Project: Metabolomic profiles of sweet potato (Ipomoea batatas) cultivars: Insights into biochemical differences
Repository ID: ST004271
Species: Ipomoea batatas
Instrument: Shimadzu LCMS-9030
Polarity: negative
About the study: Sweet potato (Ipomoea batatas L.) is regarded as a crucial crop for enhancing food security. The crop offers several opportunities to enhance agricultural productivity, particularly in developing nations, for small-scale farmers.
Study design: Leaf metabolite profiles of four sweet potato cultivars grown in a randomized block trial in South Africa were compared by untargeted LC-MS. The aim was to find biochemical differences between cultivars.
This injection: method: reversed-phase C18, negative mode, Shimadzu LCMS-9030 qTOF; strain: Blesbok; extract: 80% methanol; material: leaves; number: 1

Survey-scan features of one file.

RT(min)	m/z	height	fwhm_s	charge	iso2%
3.92	821.1081	1.9e3	4	1	-
3.92	474.1132	1.7e3	10	-	-
3.92	377.1822	1.5e3	2	-	-
3.92	514.6149	1.5e3	5	-	-
3.92	515.3676	1.5e3	3	-	-
3.92	627.1108	1.3e3	7	-	-
3.92	885.2474	1.3e3	4	1	-
3.92	945.2741	1.2e3	7	-	-
3.92	791.2281	9.5e2	3	-	-
3.93	509.0877	3.5e3	5	1	-
3.93	551.0971	1.7e3	7	1	-
3.93	407.0875	1.6e3	4	-	-
3.93	553.0858	1.1e3	4	-	-
3.93	989.3320	1.0e3	5	-	-
3.93	549.0892	2.4e3	6	1	-
3.93	517.5575	1.5e3	2	-	-
3.93	339.1087	1.4e3	6	-	-
3.93	516.9291	1.0e3	6	-	-
3.93	503.1203	3.0e3	6	-	-
3.93	515.6827	2.6e3	2	-	-
3.94	723.1586	1.2e3	9	-	-
3.94	285.0406	2.5e3	4	1	-
3.94	863.1698	2.2e3	7	1	-
3.94	829.0948	1.8e3	4	1	-
3.94	515.5487	1.4e3	3	-	-
3.94	709.2745	1.1e3	5	-	-
3.94	367.1042	1.1e3	8	-	-
3.94	401.1489	9.3e2	4	-	-
3.95	437.0921	1.5e3	4	-	-
3.95	887.2432	1.4e3	6	-	-
3.95	903.1082	1.4e3	4	1	-
3.95	957.2738	1.2e3	5	-	-
3.95	357.1553	1.2e3	5	-	-
3.95	727.2204	1.1e3	4	-	-
3.95	649.1575	3.4e3	8	1	-
3.95	366.9966	2.8e3	4	-	-
3.95	193.2745	1.3e3	5	-	-
3.95	694.2824	1.3e3	6	-	-
3.95	515.9069	3.1e3	2	-	-
3.95	542.1311	2.9e3	4	-	-
3.95	225.0227	1.4e3	4	-	-
3.95	516.4208	1.3e3	3	-	-
3.95	857.1959	9.9e2	12	-	-
3.95	469.1718	9.9e2	6	-	-
3.95	417.1776	9.8e2	4	-	-
3.95	849.1485	9.2e2	9	-	-
3.96	467.1124	2.2e3	4	1	-
3.96	498.1408	1.5e3	4	-	-
3.96	717.1479	1.3e3	5	-	-
3.96	563.1790	1.1e3	10	-	-
3.96	306.9760	9.9e2	5	-	-
3.96	537.1666	2.1e3	4	-	-
3.96	487.1258	1.7e3	7	-	-
3.96	193.4123	1.4e3	3	-	-
3.96	465.1449	1.1e3	6	-	-
3.96	193.3029	9.5e2	5	-	-
3.97	697.1691	2.4e3	7	-	-
3.97	515.7412	2.0e3	2	-	-
3.97	132.9958	1.9e3	3	-	-
3.97	193.4875	1.3e3	4	-	-
3.97	193.5183	1.1e3	4	-	-
3.97	193.8792	1.0e3	5	-	-
3.97	134.0361	2.4e3	4	-	-
3.97	625.1221	2.0e3	4	1	-
3.97	193.3618	1.6e3	3	-	-
3.97	193.4454	1.2e3	4	-	-
3.97	306.1067	1.2e3	2	-	-
3.97	669.1845	1.1e3	5	-	-
3.97	193.6671	1.1e3	4	-	-
3.97	193.7008	1.0e3	3	-	-
3.97	779.1884	9.4e2	4	-	-
3.97	193.8962	9.2e2	6	-	-
3.97	691.1681	3.4e3	4	1	-
3.97	513.1048	3.3e3	14	-	-
3.97	303.0910	1.8e3	8	-	-
3.97	193.5678	1.5e3	4	-	-
3.97	543.1324	1.4e3	5	-	-
3.97	193.9483	1.0e3	6	-	-
3.97	440.0203	9.5e2	4	-	-
3.98	529.0995	1.9e3	11	-	-
3.98	193.3771	1.9e3	3	-	-
3.98	194.2768	1.0e3	4	-	-
3.98	193.7170	9.6e2	3	-	-
3.98	194.1424	9.5e2	6	-	-
3.98	194.1250	9.3e2	6	-	-
3.98	674.1253	9.2e2	8	-	-
3.98	693.2791	3.4e3	6	-	-
3.98	461.1101	3.2e3	5	1	-
3.98	193.3435	1.8e3	5	-	-
3.98	693.1028	1.7e3	5	-	-
3.98	193.5010	1.4e3	3	-	-
3.98	275.0930	1.1e3	4	-	-
3.98	839.2056	1.0e3	4	-	-
3.98	823.2171	2.8e3	5	1	-
3.98	407.1928	2.8e3	5	1	-
3.98	415.1525	1.8e3	4	1	-
3.98	336.0374	1.6e3	4	-	-
3.98	193.3240	1.5e3	5	-	-
3.98	193.4255	1.3e3	5	-	-
3.98	516.0797	1.2e3	2	-	-
3.98	647.1423	1.1e3	5	-	-
3.98	193.9298	1.0e3	5	-	-
3.98	193.9656	9.1e2	3	-	-
3.99	911.1373	3.6e3	4	1	-
3.99	547.2220	2.6e3	3	-	-
3.99	515.7795	2.0e3	1	-	-
3.99	509.1678	1.4e3	5	-	-
3.99	477.2337	1.3e3	11	-	-
3.99	539.1037	1.3e3	8	-	-
3.99	673.1224	3.1e3	7	-	-
3.99	559.1469	2.8e3	4	1	-
3.99	497.1099	2.8e3	5	1	-
3.99	489.1051	2.7e3	5	1	-
3.99	515.7976	2.6e3	1	-	-
3.99	506.2696	2.0e3	5	1	-
3.99	869.2203	2.0e3	5	1	-
3.99	495.1908	1.4e3	14	-	-
3.99	533.0943	1.4e3	4	-	-
3.99	511.0893	1.3e3	15	-	-
4.00	781.2035	3.5e3	4	1	-
4.00	851.1635	2.1e3	6	1	-
4.00	395.0954	1.3e3	5	-	-
4.00	825.2217	1.1e3	2	-	-
4.00	193.9954	1.0e3	5	-	-
4.00	515.8685	9.3e2	2	-	-
4.00	612.1819	1.8e3	6	-	-
4.00	691.1330	1.8e3	8	-	-
4.00	549.1645	1.5e3	7	-	-
4.00	193.2925	1.4e3	4	-	-
4.00	515.4617	1.4e3	3	-	-
4.00	493.1753	9.2e2	10	-	-
4.00	739.1359	1.7e3	8	-	-
4.00	671.2021	1.5e3	5	1	-
4.00	635.2759	1.1e3	4	-	-
4.01	597.2195	2.6e3	7	-	-
4.01	861.2387	1.4e3	4	-	-
4.01	573.1664	1.3e3	6	-	-
4.01	541.1909	1.3e3	9	-	-
4.01	703.1337	1.1e3	7	-	-
4.01	743.2775	1.0e3	5	-	-
4.01	711.1922	1.6e3	4	-	-
4.01	478.1083	1.5e3	6	-	-
4.01	579.1371	1.4e3	4	-	-
4.02	345.1095	3.6e3	5	1	-
4.02	515.5392	1.1e3	1	-	-
4.02	629.1914	9.8e2	7	-	-
4.02	291.0439	9.5e2	6	-	-
4.02	675.1351	9.5e2	6	-	-
4.02	787.1579	1.5e3	6	-	-
4.02	678.2937	1.1e3	1	-	-
4.02	999.2813	1.0e3	8	-	-
4.02	616.1627	9.4e2	4	-	-
4.02	353.0088	2.7e3	3	-	-
4.02	439.1619	2.4e3	6	1	-
4.02	515.7995	2.1e3	1	-	-
4.02	522.2643	1.7e3	6	-	-
4.02	515.6988	1.4e3	4	-	-
4.02	739.2286	1.3e3	5	1	-
4.02	553.2296	1.2e3	9	-	-
4.02	516.0590	1.1e3	1	-	-
4.02	697.2134	9.9e2	2	-	-
4.03	551.2111	2.9e3	8	1	-
4.03	497.3355	2.5e3	4	1	-
4.03	516.6257	1.8e3	2	-	-
4.03	515.0754	1.5e3	2	1	-
4.03	349.1509	1.3e3	4	-	-
4.03	515.8964	1.2e3	3	-	-
4.03	329.1139	1.2e3	6	-	-
4.03	692.1349	9.1e2	4	-	-
4.03	538.1057	2.3e3	14	-	-
4.03	515.8321	1.5e3	2	-	-
4.03	432.1415	1.0e3	5	-	-
4.03	547.2362	3.8e3	6	-	-
4.03	505.2096	2.5e3	6	1	-
4.03	701.1316	1.7e3	6	1	-
4.03	855.1839	9.8e2	11	-	-
4.04	514.1115	2.7e3	13	-	-
4.04	679.2624	1.8e3	8	1	-
4.04	687.1146	1.1e3	6	-	-
4.04	609.1311	1.1e3	5	-	-
4.04	451.2138	9.6e2	9	-	-
4.04	519.2455	2.5e3	7	-	-
4.04	610.2158	1.3e3	9	-	-
4.04	625.2512	9.9e2	5	-	-
4.05	287.1502	2.9e3	4	-	-
4.05	519.1392	2.5e3	6	-	-
4.05	516.2287	1.9e3	2	-	-
4.05	995.2331	1.7e3	3	-	-
4.05	682.2244	1.2e3	6	-	-
4.05	849.2668	1.2e3	6	-	-
4.05	449.1476	9.6e2	10	-	-
4.05	515.4159	9.6e2	4	-	-
4.05	545.1709	2.9e3	5	1	-
4.05	431.1357	2.7e3	6	-	-
4.05	597.3881	2.0e3	4	1	-
4.05	520.2372	1.9e3	4	-	-
4.05	462.2433	1.8e3	7	-	-
4.05	515.3494	1.6e3	1	-	-
4.05	677.2730	1.4e3	5	-	-
4.05	475.2554	1.3e3	5	1	-
4.05	309.1015	1.1e3	5	-	-
4.05	665.2484	1.1e3	6	-	-
4.05	593.2598	9.1e2	2	-	-
4.05	707.2000	3.6e3	4	-	-
4.05	333.1383	1.9e3	4	-	-
4.05	677.2865	1.6e3	5	-	-
4.05	193.1480	1.5e3	6	-	-
4.05	515.6646	1.3e3	2	-	-
4.05	589.2307	1.0e3	2	-	-
4.05	559.0643	9.8e2	4	-	-
4.06	681.2780	2.5e3	12	1	-
4.06	598.2227	1.0e3	8	-	-
4.06	452.1401	9.4e2	8	-	-
4.06	577.1936	3.4e3	5	1	-
4.06	591.2458	2.5e3	2	-	-
4.06	457.2454	2.4e3	5	1	-
4.06	705.1478	1.7e3	7	1	-
4.06	441.1776	1.4e3	8	-	-
4.06	385.1514	1.1e3	7	-	-
4.06	637.3084	1.0e3	3	-	-
4.06	683.2330	9.6e2	4	-	-
4.06	515.4546	9.5e2	2	-	-
4.06	495.1514	2.4e3	4	1	-
4.06	623.2357	2.4e3	6	1	-
4.06	451.1627	2.1e3	5	-	-
4.06	819.3118	1.7e3	4	1	-
4.06	281.1396	1.2e3	6	-	-
4.06	539.1113	1.2e3	6	-	-
4.06	627.1753	1.1e3	3	-	-
4.06	509.2073	1.1e3	4	-	-
4.07	430.1550	3.6e3	4	-	-
4.07	681.2202	2.5e3	5	-	-
4.07	561.1259	1.5e3	5	-	-
4.07	652.2173	1.3e3	3	-	-
4.07	420.1969	1.1e3	13	-	-
4.07	431.1920	1.5e3	5	-	-
4.07	565.2317	1.4e3	3	-	-
4.07	695.2896	1.4e3	10	-	-
4.07	553.1941	1.2e3	8	-	-
4.07	409.2080	1.2e3	4	-	-
4.07	515.3884	9.6e2	3	-	-
4.07	721.2382	9.2e2	2	-	-
4.08	229.1444	1.9e3	5	-	-
4.08	708.2035	1.8e3	4	-	-
4.08	763.2369	1.0e3	2	-	-
4.08	633.2196	1.7e3	7	-	-
4.08	377.1820	1.4e3	13	-	-
4.08	566.2173	1.2e3	2	-	-
4.08	737.1736	2.5e3	4	-	-
4.08	501.1386	1.3e3	6	-	-
4.08	741.2394	1.2e3	3	-	-
4.08	599.2119	1.1e3	3	-	-
4.09	591.2509	3.2e3	6	1	-
4.09	609.2198	2.0e3	8	-	-
4.09	413.1129	1.8e3	4	-	-
4.09	437.1457	1.8e3	4	-	-
4.09	389.1820	1.4e3	5	-	-
4.09	555.2092	1.2e3	6	-	-
4.09	593.2646	1.2e3	2	-	-
4.09	289.0744	3.0e3	5	-	-
4.09	545.1313	2.4e3	7	1	-
4.09	589.2462	2.1e3	5	1	-
4.09	565.1936	1.4e3	13	-	-
4.09	469.1724	1.3e3	5	-	-
4.09	543.2463	1.0e3	4	-	-
4.09	457.2085	9.6e2	9	-	-
4.09	697.2157	9.3e2	5	-	-
4.10	791.3134	1.3e3	2	-	-
4.10	579.1525	1.2e3	4	-	-
4.10	738.1767	1.2e3	5	-	-
4.10	587.2356	1.1e3	5	-	-
4.10	913.3708	1.1e3	3	-	-
4.10	721.2505	9.5e2	3	-	-
4.10	457.1150	9.4e2	6	-	-
4.10	557.1739	9.3e2	3	-	-
4.10	769.3334	1.8e3	3	1	-
4.10	637.2491	1.4e3	6	-	-
4.10	792.3568	1.2e3	4	1	-
4.10	779.3165	9.4e2	3	-	-
4.10	545.2612	1.9e3	4	-	-
4.10	417.2134	1.6e3	5	-	-
4.10	786.2292	1.5e3	4	-	-
4.10	516.2752	1.2e3	2	-	-
4.10	967.2745	1.1e3	5	-	-
4.10	531.2491	1.1e3	2	-	-
4.11	767.2164	1.3e3	7	-	-
4.11	809.3093	1.3e3	4	-	-
4.11	395.1133	1.3e3	1	-	-
4.11	827.2270	1.3e3	3	-	-
4.11	898.2515	1.0e3	3	-	-
4.11	249.0616	9.9e2	4	-	-
4.11	727.2619	9.6e2	2	-	-
4.11	945.2526	1.4e3	4	1	-
4.11	801.3389	1.3e3	5	-	-
4.11	593.2718	1.2e3	4	-	-
4.11	625.1559	1.0e3	6	-	-
4.11	791.3537	3.0e3	4	-	-
4.11	516.2578	1.3e3	1	-	-
4.11	819.2556	1.2e3	5	-	-
4.11	433.2452	9.9e2	7	-	-
4.11	534.1628	9.9e2	6	-	-
4.12	849.2311	1.3e3	4	-	-
4.12	525.1627	1.0e3	6	-	-
4.12	897.2505	2.1e3	4	-	-
4.12	601.1778	2.1e3	4	1	-
4.12	475.1547	1.2e3	9	-	-
4.12	521.2005	9.6e2	4	-	-
4.12	824.2744	1.2e3	4	-	-
4.12	555.1509	1.1e3	6	-	-
4.12	925.3551	1.1e3	3	-	-
4.13	629.1278	1.2e3	6	-	-
4.13	497.2074	1.9e3	4	1	-
4.13	869.3297	1.6e3	5	1	-
4.13	685.0902	1.1e3	3	-	-
4.13	859.1053	9.1e2	3	-	-
4.14	813.0070	3.6e3	4	1	-
4.14	975.2266	1.4e3	4	1	-
4.14	643.2061	1.4e3	14	-	-
4.14	707.1109	1.2e3	4	-	-
4.14	824.5614	9.9e2	4	-	-
4.14	300.0277	9.5e2	5	-	-
4.14	593.1313	2.1e3	4	-	-
4.14	933.1181	1.9e3	6	1	-
4.14	395.5770	1.3e3	2	-	-
4.14	893.3271	1.1e3	2	-	-
4.14	766.2121	2.4e3	5	-	-
4.14	267.1880	1.9e3	2	-	-
4.14	949.1507	1.8e3	3	1	-
4.14	553.1342	1.3e3	6	-	-
4.14	621.2947	1.1e3	4	-	-
4.14	395.4902	1.0e3	3	-	-
4.15	893.1833	2.5e3	3	1	-
4.15	581.2179	1.4e3	10	-	-
4.15	605.1799	2.0e3	5	-	-
4.15	411.1666	1.9e3	6	-	-
4.15	395.5932	1.1e3	2	-	-
4.15	565.2309	1.0e3	5	-	-
4.15	536.1875	9.5e2	5	-	-
4.15	787.2871	2.6e3	4	1	-
4.15	413.1475	2.1e3	6	-	-
4.15	567.2098	1.4e3	14	1	-
4.15	395.4419	1.2e3	2	-	-
4.15	396.3607	9.1e2	4	-	-
4.16	373.1871	2.5e3	4	-	-
4.16	462.9959	2.0e3	7	1	-
4.16	823.5577	1.8e3	5	-	-
4.16	396.1230	1.2e3	2	-	-
4.16	289.2242	9.4e2	2	-	-
4.16	416.9904	3.4e3	6	1	-
4.16	398.0100	2.5e3	5	-	-
4.16	535.1829	2.1e3	6	-	-
4.16	723.6320	1.4e3	2	-	-
4.16	396.1324	1.4e3	2	1	-
4.16	579.2839	1.0e3	6	-	-
4.17	395.6519	1.2e3	1	-	-
4.17	515.2626	2.2e3	2	-	-
4.17	333.1091	2.0e3	5	-	-
4.17	395.2290	1.1e3	1	-	-
4.17	725.2052	9.8e2	2	-	-
4.17	395.1274	2.9e3	6	-	-
4.17	415.1981	1.7e3	7	-	-
4.17	395.1927	1.2e3	3	2	-
4.17	724.6811	9.9e2	2	-	-
4.18	596.3100	2.3e3	4	-	-
4.18	726.5118	2.0e3	4	-	-
4.18	459.1873	1.4e3	5	-	-
4.18	558.1962	1.3e3	5	-	-
4.18	536.2544	1.2e3	4	2	-
4.18	425.1466	9.1e2	5	-	-
4.18	725.3426	2.4e3	4	1	-
4.18	314.9884	2.2e3	2	-	-
4.18	454.1807	1.7e3	6	-	-
4.18	739.2296	1.5e3	12	1	-
4.18	711.3965	1.4e3	6	1	-
4.18	724.6649	1.3e3	2	-	-
4.18	792.4951	9.4e2	5	-	-
4.19	537.2555	1.8e3	3	-	-
4.19	775.4731	1.8e3	5	1	-
4.19	392.9928	1.4e3	5	-	-
4.19	835.3426	1.3e3	5	1	-
4.19	724.1534	1.1e3	2	-	-
4.19	423.1682	2.0e3	6	1	-
4.20	724.6509	2.8e3	1	-	-
4.20	451.2052	1.9e3	6	-	-
4.20	525.2438	1.6e3	2	-	-
4.20	596.8119	1.5e3	5	2	-
4.20	398.1321	1.0e3	5	-	-
4.20	725.3456	1.9e3	3	-	-
4.20	604.2126	1.9e3	8	-	-
4.20	389.2551	1.4e3	8	-	-
4.20	725.2496	1.3e3	3	-	-
4.20	459.2245	3.0e3	12	1	-
4.20	887.4518	1.5e3	6	-	-
4.20	395.1127	1.1e3	4	-	-
4.21	791.4916	2.3e3	4	-	-
4.21	589.2287	1.6e3	4	-	-
4.21	721.2182	1.1e3	6	-	-
4.21	621.3130	2.5e3	6	-	-
4.21	989.6238	1.6e3	4	1	-
4.21	533.2457	1.1e3	3	-	-
